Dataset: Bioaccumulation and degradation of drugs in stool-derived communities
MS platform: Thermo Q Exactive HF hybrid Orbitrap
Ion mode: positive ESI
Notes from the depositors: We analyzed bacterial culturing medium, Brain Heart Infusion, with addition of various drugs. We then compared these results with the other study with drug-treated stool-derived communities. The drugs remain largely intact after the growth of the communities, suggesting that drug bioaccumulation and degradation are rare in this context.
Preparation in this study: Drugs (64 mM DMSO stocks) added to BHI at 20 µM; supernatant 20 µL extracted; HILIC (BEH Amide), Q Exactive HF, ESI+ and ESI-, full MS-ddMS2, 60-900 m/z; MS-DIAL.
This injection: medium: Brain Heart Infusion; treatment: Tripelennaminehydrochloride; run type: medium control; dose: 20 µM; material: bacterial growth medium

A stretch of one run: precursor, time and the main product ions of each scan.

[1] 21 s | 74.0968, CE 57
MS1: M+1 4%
strong (>30%): 74.0970
weak (<5%): 52.2487 67.8177

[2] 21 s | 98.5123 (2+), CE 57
strong (>30%): 56.9428 72.9377 90.9480
medium (5-30%): 55.9349 57.9353 87.0045 96.0101 104.9308 113.9637 131.9740 158.2352 187.0597
weak (<5%): 78.1592 140.7685

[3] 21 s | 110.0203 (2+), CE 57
strong (>30%): 87.0045 96.0093 113.9639
medium (5-30%): 57.3262 57.7553 64.5616 71.8527 72.9374 76.7345 90.9474 104.9307 131.9745 158.2878 160.9147

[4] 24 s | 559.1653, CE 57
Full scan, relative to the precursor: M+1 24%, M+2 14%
strong (>30%): 180.8882 475.1445
medium (5-30%): 55.9342 72.9367 90.9481 197.8907 198.8987 213.8858 215.9018 226.8935 457.1342 493.1551 501.1603 559.1664

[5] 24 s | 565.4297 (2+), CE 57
strong (>30%): 81.0703 95.0858 164.9846 267.2683 341.3053 357.2088 413.2344 431.2460 505.2817
medium (5-30%): 85.1016 88.9688 90.9480 375.2186 386.2766

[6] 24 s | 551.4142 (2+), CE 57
strong (>30%): 81.0703 85.1016 90.9480 95.0859 109.1015 146.9740 164.9847 267.2685 313.2736 341.3052 357.2086 413.2348 431.2458 505.2833

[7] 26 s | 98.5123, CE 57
strong (>30%): 55.9349 56.9428 72.9376 90.9480
medium (5-30%): 70.0657 87.0045

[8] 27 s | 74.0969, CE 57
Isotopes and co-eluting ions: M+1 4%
strong (>30%): 74.0969
weak (<5%): 56.0500 57.0704

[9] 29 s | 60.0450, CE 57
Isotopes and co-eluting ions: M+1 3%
strong (>30%): 60.0450
weak (<5%): 60.0814

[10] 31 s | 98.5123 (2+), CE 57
strong (>30%): 55.9350 56.9428 72.9376 90.9481
medium (5-30%): 55.0550 57.9356 57.9433 70.0655 73.9378 74.7832 76.9550 87.0046 113.9640 131.9745

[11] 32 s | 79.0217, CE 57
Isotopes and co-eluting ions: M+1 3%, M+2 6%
strong (>30%): 63.9983 79.0217
medium (5-30%): 61.0112 62.0190
weak (<5%): 62.9905

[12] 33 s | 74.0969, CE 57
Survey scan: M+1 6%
strong (>30%): 74.0969
weak (<5%): 56.0501 57.0340 57.0704

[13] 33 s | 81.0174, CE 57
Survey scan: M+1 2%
strong (>30%): 65.9941 81.0175
medium (5-30%): 63.0070 64.0149
weak (<5%): 64.9863

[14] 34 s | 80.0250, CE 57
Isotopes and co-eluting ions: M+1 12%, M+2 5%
strong (>30%): 63.9983 64.9977 65.0017 80.0250
medium (5-30%): 62.0107 62.0146 63.0224 80.0211
weak (<5%): 62.9905 63.0185

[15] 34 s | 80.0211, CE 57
strong (>30%): 62.0146 63.9983 64.9977 65.0017 80.0210
medium (5-30%): 62.0107 63.0224
weak (<5%): 62.9906 63.0185

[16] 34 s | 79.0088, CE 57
strong (>30%): 63.9983
medium (5-30%): 61.0112 62.0191
weak (<5%): 62.9905

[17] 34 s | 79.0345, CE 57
strong (>30%): 63.9983
medium (5-30%): 61.0112 62.0190
weak (<5%): 62.9904

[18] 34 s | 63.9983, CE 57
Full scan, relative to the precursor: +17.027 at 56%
strong (>30%): 63.9983
medium (5-30%): 59.9669
weak (<5%): 52.1402

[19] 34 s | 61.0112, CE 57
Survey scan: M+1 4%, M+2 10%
strong (>30%): 61.0112
weak (<5%): 59.9670 61.0403

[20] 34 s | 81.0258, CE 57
strong (>30%): 65.9941
medium (5-30%): 63.0070 64.0148
weak (<5%): 64.9863

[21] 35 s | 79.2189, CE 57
strong (>30%): 63.9983
medium (5-30%): 61.0112 62.0190
weak (<5%): 62.9905

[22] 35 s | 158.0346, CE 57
strong (>30%): 63.9983 79.0217 80.0251
medium (5-30%): 61.0113 64.9977 65.0017 80.0209 140.0528
weak (<5%): 62.0145 94.0655 95.0493

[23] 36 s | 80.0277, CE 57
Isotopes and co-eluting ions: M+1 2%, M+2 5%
strong (>30%): 63.9983 64.9977 65.0017 80.0251
medium (5-30%): 62.0106 62.0146 63.0224
weak (<5%): 62.9905 63.0185

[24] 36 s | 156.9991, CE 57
strong (>30%): 79.0217
medium (5-30%): 61.0113 63.9983

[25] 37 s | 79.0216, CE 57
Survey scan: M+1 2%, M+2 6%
strong (>30%): 63.9983 79.0217
medium (5-30%): 61.0112 62.0190
weak (<5%): 62.9905

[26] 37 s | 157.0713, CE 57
strong (>30%): 79.0217
medium (5-30%): 61.0111 63.9983
weak (<5%): 62.0190

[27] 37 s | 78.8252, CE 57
strong (>30%): 63.9983
medium (5-30%): 61.0112 62.0191
weak (<5%): 62.9905

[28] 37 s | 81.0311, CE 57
strong (>30%): 65.9941
medium (5-30%): 63.0070 64.0148
weak (<5%): 64.9863

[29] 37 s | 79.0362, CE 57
strong (>30%): 63.9983
medium (5-30%): 61.0112 62.0191
weak (<5%): 62.9905

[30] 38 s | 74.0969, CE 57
strong (>30%): 74.0969
weak (<5%): 56.0501 57.0704

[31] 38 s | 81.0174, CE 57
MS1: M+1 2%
strong (>30%): 65.9940 81.0174
medium (5-30%): 63.0070 64.0148
weak (<5%): 64.9862

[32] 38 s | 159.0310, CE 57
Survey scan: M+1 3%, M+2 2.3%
strong (>30%): 79.0217 81.0175
medium (5-30%): 63.0069 63.9983 65.9940
weak (<5%): 61.0111 62.0187

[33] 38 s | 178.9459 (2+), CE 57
strong (>30%): 72.9376 79.0217 134.9562 150.9511 152.9667 168.9617
medium (5-30%): 55.9350 56.9428 61.0112 71.9298 90.9481 120.9407 125.9612 196.9566

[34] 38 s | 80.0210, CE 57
strong (>30%): 63.9983 64.9976 65.0015 80.0249
medium (5-30%): 62.0105 62.0144 63.0222 80.0208
weak (<5%): 62.9905 63.0183

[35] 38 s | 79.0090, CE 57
strong (>30%): 63.9983
medium (5-30%): 61.0112 62.0190
weak (<5%): 62.9905

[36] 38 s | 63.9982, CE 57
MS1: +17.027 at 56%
strong (>30%): 63.9983
medium (5-30%): 59.9671
weak (<5%): 50.6727 51.3227 54.5004

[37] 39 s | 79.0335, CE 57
strong (>30%): 63.9983
medium (5-30%): 61.0113 62.0191
weak (<5%): 62.9905

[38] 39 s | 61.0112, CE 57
strong (>30%): 61.0112
weak (<5%): 51.0116 58.4282

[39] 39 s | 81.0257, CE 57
strong (>30%): 65.9941
medium (5-30%): 63.0070 64.0148
weak (<5%): 64.9862

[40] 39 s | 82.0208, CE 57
strong (>30%): 65.9941 66.9974 82.0207
medium (5-30%): 64.0103 65.0181
weak (<5%): 64.9862

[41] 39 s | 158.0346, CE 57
strong (>30%): 63.9983 79.0217 80.0251
medium (5-30%): 53.0393 61.0113 64.9977 65.0017 80.0208 95.0496 140.0531
weak (<5%): 94.0654 98.0967 105.0451 141.0014

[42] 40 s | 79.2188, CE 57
strong (>30%): 63.9982
medium (5-30%): 61.0112 62.0190
weak (<5%): 62.9904

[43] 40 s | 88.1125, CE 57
strong (>30%): 88.1125
medium (5-30%): 70.0657
weak (<5%): 55.4195

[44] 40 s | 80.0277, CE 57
strong (>30%): 63.9983 64.9977 65.0017 80.0251
medium (5-30%): 62.0106 62.0146 63.0224
weak (<5%): 62.9906 63.0185

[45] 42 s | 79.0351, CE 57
strong (>30%): 63.9983
medium (5-30%): 61.0112 62.0190
weak (<5%): 62.9905

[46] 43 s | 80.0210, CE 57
strong (>30%): 62.0145 63.9983 64.9977 65.0016 80.0209
medium (5-30%): 62.0106 63.0224
weak (<5%): 62.9904 63.0184

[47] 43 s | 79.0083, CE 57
strong (>30%): 63.9983
medium (5-30%): 61.0112 62.0190
weak (<5%): 62.9904

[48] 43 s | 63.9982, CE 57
strong (>30%): 63.9983
medium (5-30%): 59.8133 59.9671
weak (<5%): 53.0962 59.8673

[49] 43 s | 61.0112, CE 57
strong (>30%): 61.0112
weak (<5%): 55.6729

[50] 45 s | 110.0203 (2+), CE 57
strong (>30%): 67.0423 82.0656 87.0045 100.0808
medium (5-30%): 55.0548 58.0705 65.0391 80.0499 82.0705 92.0499 96.0097 112.0394 113.9639 131.9744

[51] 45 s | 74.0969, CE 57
strong (>30%): 74.0969
weak (<5%): 56.0502 57.0705

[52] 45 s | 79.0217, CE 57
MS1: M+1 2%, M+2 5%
strong (>30%): 63.9983 79.0217
medium (5-30%): 61.0113 62.0191
weak (<5%): 62.9905

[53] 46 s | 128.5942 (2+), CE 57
strong (>30%): 91.0547 121.0763
medium (5-30%): 65.0391 96.0448
weak (<5%): 55.9350 72.0814 78.0346 86.0608 92.0582 94.0659 122.0799

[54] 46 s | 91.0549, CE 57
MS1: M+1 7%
strong (>30%): 91.0546
medium (5-30%): 65.0391
weak (<5%): 63.0235

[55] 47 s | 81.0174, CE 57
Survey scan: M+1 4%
strong (>30%): 65.9941 81.0175
medium (5-30%): 63.0070 64.0149
weak (<5%): 64.9863

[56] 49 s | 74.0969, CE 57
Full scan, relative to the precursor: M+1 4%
strong (>30%): 74.0969
weak (<5%): 56.0500 57.0705

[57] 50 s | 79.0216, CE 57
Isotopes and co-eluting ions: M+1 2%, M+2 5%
strong (>30%): 63.9983 79.0217
medium (5-30%): 61.0112 62.0190
weak (<5%): 62.9904

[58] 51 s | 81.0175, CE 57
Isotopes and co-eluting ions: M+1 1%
strong (>30%): 65.9941 81.0174
medium (5-30%): 63.0070 64.0148
weak (<5%): 64.9862

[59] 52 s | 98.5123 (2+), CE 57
strong (>30%): 56.0501 56.9428 72.9376 90.9482
medium (5-30%): 55.9350 57.0453 70.0658 82.0293 87.0048 100.0397 100.4512 113.9641 131.9748 158.2800

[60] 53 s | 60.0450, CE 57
strong (>30%): 60.0450
weak (<5%): 60.0814
